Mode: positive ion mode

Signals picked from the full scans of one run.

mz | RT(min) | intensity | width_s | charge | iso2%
909.702 | 17.50 | 5.1e1 | 5 | - | -
1065.882 | 17.50 | 5.1e1 | 4 | - | -
530.440 | 17.51 | 1.4e2 | 7 | - | -
540.535 | 17.51 | 1.2e2 | 5 | - | -
711.583 | 17.51 | 9.2e1 | 3 | - | -
448.365 | 17.51 | 8.8e1 | 5 | - | -
715.577 | 17.51 | 8.4e1 | 4 | - | -
735.556 | 17.51 | 7.2e1 | 5 | - | -
622.600 | 17.52 | 1.6e2 | 5 | - | -
530.429 | 17.52 | 1.6e2 | 23 | - | -
395.327 | 17.52 | 1.5e2 | 19 | - | -
669.558 | 17.52 | 1.3e2 | 21 | - | -
488.394 | 17.52 | 1.1e2 | 2 | - | -
422.353 | 17.52 | 8.0e1 | 13 | - | -
941.769 | 17.52 | 5.6e1 | 5 | - | -
999.832 | 17.52 | 4.4e1 | 9 | - | -
698.586 | 17.53 | 1.6e2 | 29 | - | -
699.577 | 17.53 | 1.5e2 | 25 | - | -
675.561 | 17.53 | 1.5e2 | 4 | - | -
616.474 | 17.53 | 1.4e2 | 4 | - | -
471.360 | 17.53 | 1.2e2 | 9 | - | -
703.535 | 17.53 | 1.0e2 | 6 | - | -
710.607 | 17.53 | 8.4e1 | 4 | - | -
1009.834 | 17.53 | 4.6e1 | 6 | - | -
911.715 | 17.53 | 4.1e1 | 3 | - | -
774.223 | 17.53 | 4.0e1 | 4 | - | -
452.389 | 17.54 | 1.5e2 | 30 | - | -
554.539 | 17.54 | 1.4e2 | 3 | - | -
657.538 | 17.54 | 1.4e2 | 5 | - | -
671.558 | 17.54 | 1.2e2 | 8 | - | -
667.564 | 17.54 | 1.1e2 | 3 | - | -
474.373 | 17.54 | 9.7e1 | 9 | - | -
723.586 | 17.54 | 9.0e1 | 7 | - | -
790.591 | 17.54 | 8.1e1 | 20 | - | -
731.577 | 17.54 | 7.7e1 | 2 | - | -
755.597 | 17.54 | 5.3e1 | 3 | - | -
761.216 | 17.55 | 5.5e1 | 5 | - | -
782.665 | 17.55 | 4.6e1 | 5 | - | -
569.468 | 17.55 | 1.7e2 | 9 | - | -
582.577 | 17.55 | 1.3e2 | 5 | - | -
669.548 | 17.55 | 1.3e2 | 10 | - | -
687.561 | 17.55 | 1.1e2 | 8 | - | -
772.227 | 17.55 | 5.9e1 | 14 | - | -
437.372 | 17.56 | 1.5e2 | 8 | - | -
654.561 | 17.56 | 1.5e2 | 4 | - | -
504.421 | 17.56 | 1.3e2 | 18 | - | -
699.208 | 17.56 | 1.3e2 | 11 | - | -
700.210 | 17.56 | 1.2e2 | 11 | - | -
394.324 | 17.56 | 8.0e1 | 4 | - | -
773.597 | 17.56 | 6.2e1 | 4 | - | -
444.323 | 17.56 | 5.8e1 | 4 | - | -
398.347 | 17.56 | 5.3e1 | 5 | - | -
917.737 | 17.56 | 4.4e1 | 5 | - | -
558.465 | 17.57 | 1.5e2 | 9 | - | -
625.520 | 17.58 | 1.4e2 | 5 | - | -
702.676 | 17.58 | 7.4e1 | 7 | - | -
745.558 | 17.58 | 5.6e1 | 4 | - | -
657.549 | 17.59 | 1.3e2 | 11 | - | -
102.089 | 17.59 | 1.1e2 | 27 | - | -
432.327 | 17.59 | 5.7e1 | 9 | - | -
598.495 | 17.60 | 1.5e2 | 12 | - | -
498.496 | 17.60 | 5.9e1 | 7 | - | -
413.370 | 17.60 | 5.3e1 | 4 | - | -
734.549 | 17.60 | 4.8e1 | 3 | - | -
105.953 | 17.61 | 1.2e2 | 9 | - | -
754.638 | 17.61 | 8.4e1 | 4 | - | -
1055.909 | 17.61 | 4.7e1 | 5 | - | -
583.469 | 17.61 | 1.6e2 | 3 | - | -
712.609 | 17.61 | 1.3e2 | 6 | - | -
539.426 | 17.61 | 1.2e2 | 4 | - | -
511.391 | 17.61 | 9.8e1 | 10 | - | -
474.380 | 17.61 | 9.3e1 | 6 | - | -
609.598 | 17.61 | 8.8e1 | 4 | - | -
406.314 | 17.61 | 5.6e1 | 5 | - | -
215.122 | 17.61 | 4.7e1 | 2 | - | -
331.200 | 17.61 | 4.5e1 | 3 | - | -
415.293 | 17.62 | 1.4e2 | 15 | - | -
554.544 | 17.62 | 1.2e2 | 4 | - | -
497.369 | 17.62 | 9.3e1 | 2 | - | -
371.268 | 17.62 | 9.3e1 | 13 | - | -
335.273 | 17.62 | 6.9e1 | 3 | - | -
444.334 | 17.62 | 6.2e1 | 5 | - | -
426.374 | 17.62 | 5.8e1 | 5 | - | -
953.761 | 17.62 | 4.2e1 | 5 | - | -
490.398 | 17.63 | 1.3e2 | 6 | - | -
701.583 | 17.63 | 1.2e2 | 8 | - | -
697.572 | 17.63 | 1.1e2 | 12 | - | -
737.575 | 17.63 | 9.0e1 | 6 | - | -
483.359 | 17.63 | 8.4e1 | 7 | - | -
427.296 | 17.63 | 4.9e1 | 4 | - | -
455.401 | 17.64 | 1.0e2 | 6 | - | -
675.635 | 17.64 | 6.8e1 | 5 | - | -
748.586 | 17.64 | 6.3e1 | 5 | - | -
749.517 | 17.64 | 6.1e1 | 5 | - | -
359.232 | 17.64 | 5.1e1 | 3 | - | -
995.831 | 17.64 | 4.3e1 | 5 | - | -
568.556 | 17.65 | 1.3e2 | 4 | - | -
425.360 | 17.65 | 1.2e2 | 5 | - | -
760.206 | 17.65 | 6.5e1 | 5 | - | -
911.723 | 17.65 | 6.0e1 | 4 | - | -
